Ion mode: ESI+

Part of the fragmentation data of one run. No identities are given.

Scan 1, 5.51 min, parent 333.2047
85.101(97)  98.972(78)  98.993(65)  99.043(97)  115.077(75)  133.090(91)  137.098(84)  142.060(97)  187.126(65)  189.046(78)  202.104(88)  210.046(71)  212.114(117)  218.869(78)  231.113(88)  239.054(65)  243.129(78)  251.023(88)  253.126(91)  271.210(107)  290.214(78)  312.199(65)  315.193(65)  317.170(71)  322.689(107)  324.713(78)  331.195(201)  333.202(999)

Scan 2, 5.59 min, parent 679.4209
86.098(33)  89.058(56)  125.061(35)  137.094(66)  159.094(41)  231.096(41)  280.122(33)  307.173(35)  311.193(76)  344.308(36)  349.182(34)  367.240(37)  367.269(38)  371.169(42)  371.200(34)  373.191(35)  419.302(36)  491.312(58)  492.323(51)  584.296(47)  609.425(48)  637.385(63)  661.386(51)  676.401(52)  676.474(37)  676.681(34)  677.388(171)  679.419(999)

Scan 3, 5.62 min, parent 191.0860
119.050(511)  121.098(85)  133.091(58)  135.077(61)  151.101(88)  151.184(61)  151.952(50)  152.059(85)  174.000(55)  189.075(129)  191.084(999)

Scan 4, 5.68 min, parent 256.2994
85.103(30)  97.064(35)  99.077(20)  108.090(29)  123.079(28)  127.105(29)  129.084(31)  135.109(24)  139.113(21)  149.132(16)  182.157(20)  201.126(32)  203.824(19)  212.151(23)  213.242(20)  219.209(52)  221.155(38)  237.143(23)  237.222(43)  238.225(24)  239.200(24)  240.267(16)  245.109(18)  256.300(999)

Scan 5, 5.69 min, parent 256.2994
97.097(15)  99.117(16)  109.102(35)  111.080(35)  127.142(15)  135.090(15)  139.149(21)  140.113(15)  141.124(22)  153.129(26)  157.123(17)  165.090(21)  167.142(26)  173.134(15)  175.095(21)  181.118(22)  181.153(16)  185.101(22)  195.129(18)  213.173(13)  219.217(22)  220.216(20)  237.180(23)  237.223(109)  238.210(13)  240.271(38)  253.229(15)  256.300(999)

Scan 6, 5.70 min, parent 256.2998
81.070(16)  97.102(22)  109.102(16)  128.082(13)  129.089(35)  131.080(22)  137.133(16)  150.139(18)  153.126(21)  163.145(13)  168.099(24)  177.158(21)  181.155(20)  182.164(22)  189.124(14)  199.168(18)  203.110(19)  207.089(13)  211.076(19)  237.220(30)  240.265(38)  256.301(999)

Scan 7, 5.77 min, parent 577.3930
85.031(15)  85.104(15)  97.027(25)  115.037(19)  123.082(17)  125.095(15)  127.040(28)  145.020(21)  145.050(43)  241.068(42)  242.059(15)  259.081(246)  260.084(16)  265.259(45)  277.094(143)  278.094(22)  283.262(80)  284.265(36)  293.206(18)  311.225(15)  387.251(17)  395.361(15)  467.300(15)  495.393(44)  574.368(20)  575.280(135)  575.372(28)  577.392(999)

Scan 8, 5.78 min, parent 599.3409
89.061(20)  133.086(31)  137.094(10)  143.107(14)  177.110(8)  221.133(15)  229.222(10)  255.093(14)  259.083(18)  273.095(20)  277.091(8)  283.178(9)  293.181(10)  299.074(27)  318.088(10)  408.282(11)  435.308(11)  459.274(11)  485.306(98)  486.314(26)  517.373(113)  518.376(26)  555.347(88)  556.351(39)  557.358(8)  597.331(27)  597.410(13)  599.340(999)

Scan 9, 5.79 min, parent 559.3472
81.034(58)  85.028(112)  97.027(158)  115.037(69)  127.037(85)  145.050(133)  181.048(80)  241.069(606)  242.071(92)  259.081(999)  260.086(135)  541.333(126)  557.364(58)

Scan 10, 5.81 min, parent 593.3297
83.051(74)  85.031(79)  111.081(92)  142.946(74)  241.075(72)  249.164(79)  259.078(138)  276.125(96)  277.094(197)  283.262(90)  285.096(68)  285.132(79)  292.062(87)  405.219(85)  414.321(74)  421.219(308)  487.297(105)  493.232(74)  517.279(72)  517.374(181)  518.382(120)  566.748(79)  575.363(125)  579.338(74)  590.363(131)  591.366(359)  591.419(142)  593.332(999)

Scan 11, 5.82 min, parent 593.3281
130.074(82)  133.084(167)  150.080(77)  155.111(77)  173.071(79)  207.137(82)  223.129(82)  231.105(82)  233.126(77)  259.079(139)  267.108(88)  283.113(94)  292.008(97)  293.209(156)  341.168(85)  415.288(94)  421.211(97)  449.239(91)  512.420(88)  515.313(97)  517.372(508)  518.369(128)  519.281(99)  590.308(128)  590.387(99)  591.344(321)  591.416(278)  593.323(999)

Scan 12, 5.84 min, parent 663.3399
99.045(35)  137.057(34)  169.101(42)  184.075(107)  211.071(41)  227.126(54)  230.138(56)  267.190(38)  316.190(43)  321.123(37)  324.267(34)  341.211(52)  343.216(45)  353.226(60)  359.251(54)  391.192(50)  403.245(34)  410.773(41)  411.300(35)  441.321(48)  525.078(37)  543.389(151)  544.396(90)  559.380(35)  660.474(42)  661.373(120)  661.403(119)  663.338(999)
